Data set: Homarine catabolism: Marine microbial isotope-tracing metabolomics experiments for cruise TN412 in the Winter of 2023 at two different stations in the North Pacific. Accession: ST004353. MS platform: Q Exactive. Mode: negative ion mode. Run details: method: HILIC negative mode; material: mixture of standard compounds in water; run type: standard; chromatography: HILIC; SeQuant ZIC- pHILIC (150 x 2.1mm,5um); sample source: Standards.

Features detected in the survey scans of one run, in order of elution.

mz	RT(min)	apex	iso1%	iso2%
103.029	17.70	4.2e4	-	-
108.044	17.70	4.0e4	-	-
76.987	17.73	1.9e5	-	-
100.003	17.73	5.7e4	-	-
72.992	17.73	5.0e4	-	-
159.030	17.73	4.9e4	-	-
261.913	17.73	4.9e4	-	-
108.019	17.75	2.5e5	-	-
146.054	17.75	4.1e4	-	-
165.041	17.75	3.9e4	-	-
164.046	17.76	1.2e5	-	-
95.060	17.76	5.9e4	-	-
154.061	17.76	4.7e4	-	-
196.062	17.76	4.7e4	-	-
226.073	17.76	4.1e4	-	-
123.030	17.76	4.1e4	-	-
205.073	17.78	4.9e4	-	-
173.977	17.78	4.0e4	-	-
61.017	17.79	4.3e5	-	-
211.912	17.79	6.6e4	-	-
78.918	17.79	4.0e4	-	-
115.003	17.79	3.9e4	-	-
137.035	17.81	1.4e5	-	-
72.008	17.81	5.2e4	-	-
177.041	17.81	4.9e4	-	-
155.045	17.81	4.3e4	-	-
71.013	17.81	4.0e4	-	-
212.235	17.81	3.9e4	-	-
157.011	17.84	4.3e4	-	-
61.027	17.86	7.0e4	-	-
112.984	17.86	4.0e4	-	-
214.080	17.87	1.5e5	-	-
109.941	17.87	6.0e4	-	-
112.936	17.90	3.8e5	-	-
274.909	17.92	5.3e4	-	-
184.937	17.93	6.8e4	-	-
283.630	17.93	3.9e4	-	-
214.933	17.97	6.5e4	-	-
245.914	17.97	4.6e4	-	-
212.017	17.97	4.5e4	-	-
135.944	17.98	3.5e5	-	-
61.017	17.98	2.6e5	-	-
61.017	18.00	3.6e5	-	-
61.115	18.03	1.4e5	-	-
211.912	18.03	5.6e4	-	-
142.962	18.03	4.9e4	-	-
212.132	18.06	4.3e4	-	-
61.001	18.07	2.6e5	-	-
256.947	18.07	8.4e4	-	-
190.918	18.07	5.2e4	-	-
212.238	18.07	4.2e4	-	-
261.913	18.14	4.1e4	-	-
61.027	18.15	6.1e4	-	-
137.940	18.17	1.5e5	-	-
212.236	18.17	5.8e4	-	-
79.029	18.20	4.9e4	-	-
220.945	18.20	4.8e4	-	-
154.061	18.21	4.8e4	-	-
212.018	18.23	4.8e4	-	-
135.019	18.23	4.6e4	-	-
115.075	18.24	1.6e5	-	-
76.003	18.24	5.4e4	-	-
119.035	18.24	4.2e4	-	-
203.057	18.24	4.1e4	-	-
200.057	18.24	4.0e4	-	-
141.965	18.24	4.0e4	-	-
158.071	18.29	5.3e4	-	-
61.017	18.31	2.9e5	-	-
89.023	18.31	5.4e4	-	-
146.054	18.31	4.3e4	-	-
61.004	18.32	4.6e4	-	-
196.062	18.35	5.0e4	-	-
253.903	18.35	3.9e4	-	-
102.027	18.37	4.1e4	-	-
84.044	18.37	4.1e4	-	-
141.030	18.37	4.1e4	-	-
272.924	18.40	7.3e4	-	-
61.027	18.43	5.5e4	-	-
61.017	18.49	2.6e5	-	-
198.078	18.49	1.4e5	-	-
117.045	18.49	6.9e4	-	-
230.105	18.49	5.3e4	-	-
159.030	18.49	5.1e4	-	-
176.057	18.49	4.9e4	-	-
240.089	18.49	4.0e4	-	-
212.240	18.49	3.9e4	-	-
117.091	18.51	5.2e4	-	-
172.051	18.51	5.1e4	-	-
143.035	18.51	4.8e4	-	-
232.084	18.51	4.0e4	-	-
76.990	18.52	3.7e5	-	-
208.950	18.52	5.4e4	-	-
164.065	18.54	5.2e4	-	-
199.073	18.54	5.0e4	-	-
119.035	18.57	4.3e4	-	-
142.962	18.57	4.1e4	-	-
61.017	18.59	4.6e5	-	-
133.984	18.59	1.5e5	-	-
84.044	18.62	4.6e4	-	-
115.014	18.63	4.7e4	-	-
